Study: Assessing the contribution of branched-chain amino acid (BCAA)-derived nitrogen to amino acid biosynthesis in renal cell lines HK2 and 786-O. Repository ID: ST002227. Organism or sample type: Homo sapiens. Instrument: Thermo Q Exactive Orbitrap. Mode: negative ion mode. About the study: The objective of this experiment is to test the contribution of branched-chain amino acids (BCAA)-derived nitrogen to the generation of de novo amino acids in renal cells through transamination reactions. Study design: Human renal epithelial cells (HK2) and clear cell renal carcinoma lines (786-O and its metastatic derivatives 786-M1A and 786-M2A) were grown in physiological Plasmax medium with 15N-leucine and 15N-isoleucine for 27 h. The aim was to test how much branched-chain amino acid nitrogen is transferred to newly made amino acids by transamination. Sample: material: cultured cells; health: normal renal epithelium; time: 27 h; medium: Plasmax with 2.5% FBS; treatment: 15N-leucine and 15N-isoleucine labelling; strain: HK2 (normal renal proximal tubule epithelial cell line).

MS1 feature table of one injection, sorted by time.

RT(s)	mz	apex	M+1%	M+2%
1305	337.905	5.3e4	-	-
1306	129.092	4.0e5	-	-
1306	205.159	3.0e5	16	-
1309	95.980	2.7e5	-	-
1310	167.851	5.5e5	-	-
1310	84.009	4.1e5	-	-
1311	121.029	6.2e5	-	-
1311	107.934	6.1e5	-	-
1313	163.896	6.2e4	-	-
1315	83.036	7.7e4	-	-
1321	80.917	2.1e5	-	-
1322	96.969	4.4e5	-	-
1322	76.970	1.6e5	-	-
1324	138.019	5.6e5	-	-
1328	84.009	4.6e5	-	-
1328	78.919	1.7e5	-	-
1328	76.970	1.5e5	-	-
1331	138.019	5.5e5	-	-
1334	94.993	5.0e5	-	-
1334	118.918	1.0e5	-	-
1336	96.969	4.4e5	-	-
1336	98.024	2.2e5	-	-
1339	76.970	1.4e5	-	-
1340	123.902	7.6e5	-	-
1341	144.975	5.3e5	-	-
1346	123.902	7.3e5	-	-
1346	167.851	4.5e5	-	-
1350	125.900	2.7e5	-	-
1352	138.019	5.7e5	-	-
1353	500.813	8.8e4	-	-
1354	311.890	6.5e4	-	-
1362	84.009	4.9e5	-	-
1362	76.970	1.6e5	-	-
1367	123.902	7.1e5	-	-
1368	76.970	1.5e5	-	-
1370	146.965	7.7e5	-	-
1372	121.029	5.9e5	-	-
1375	123.902	7.4e5	-	-
1375	94.993	2.8e5	-	-
1379	397.858	7.4e4	-	-
1380	84.009	4.6e5	-	-
1381	76.970	1.6e5	-	-
1384	80.917	1.6e5	-	-
1385	157.123	8.7e5	-	-
1385	95.980	2.3e5	-	-
1385	102.056	1.9e5	-	-
1385	78.919	1.4e5	-	-
1387	138.019	5.7e5	-	-
1389	123.902	7.2e5	-	-
1389	121.029	6.2e5	-	-
1393	121.029	6.4e5	-	-
1398	118.918	8.3e4	-	-
1400	76.970	1.4e5	-	-
1401	80.917	1.4e5	-	-
1403	84.009	5.1e5	-	-
1405	219.207	5.5e4	-	-
1406	138.019	6.0e5	-	-
1406	219.183	7.9e4	-	-
1410	84.009	4.6e5	-	-
1411	125.899	2.4e5	-	-
1414	102.056	1.8e5	-	-
1415	123.902	7.5e5	-	-
1415	94.993	2.0e5	-	-
1416	84.009	4.5e5	-	-
1419	154.947	5.0e5	-	-
1420	103.999	2.3e5	-	-
1423	219.166	6.2e4	-	-
1425	138.019	6.1e5	-	-
1425	125.900	2.6e5	-	-
1427	123.902	7.2e5	-	-
1428	157.123	8.7e5	-	-
1428	76.970	1.6e5	-	-
1430	116.928	2.5e5	-	-
1432	157.123	8.6e5	-	-
1433	146.965	7.2e5	-	-
1433	118.918	6.3e4	-	-
1438	154.947	4.7e5	-	-
1440	116.928	2.6e5	-	-
1440	80.916	1.5e5	-	-
1443	76.970	1.6e5	-	-
1445	154.947	4.9e5	-	-
1445	125.900	2.5e5	-	-
1446	95.980	2.4e5	-	-
1447	146.965	7.4e5	-	-
1447	123.902	7.2e5	-	-
1450	78.919	1.3e5	-	-
1451	125.900	2.4e5	-	-
1453	84.009	4.5e5	-	-
1454	121.029	6.5e5	-	-
1456	94.993	1.4e5	-	-
1467	80.917	1.3e5	-	-
1471	125.900	2.4e5	-	-
1471	76.970	1.6e5	-	-
1473	102.056	1.7e5	-	-
1473	118.918	5.3e4	-	-
1475	146.965	6.7e5	-	-
1476	138.019	6.1e5	-	-
1478	154.947	4.9e5	-	-
1482	84.009	4.1e5	-	-
1486	138.019	6.1e5	-	-
1486	76.970	1.6e5	-	-
1490	125.900	2.5e5	-	-
1491	146.965	6.8e5	-	-
1491	121.029	6.2e5	-	-
1494	116.928	2.7e5	-	-
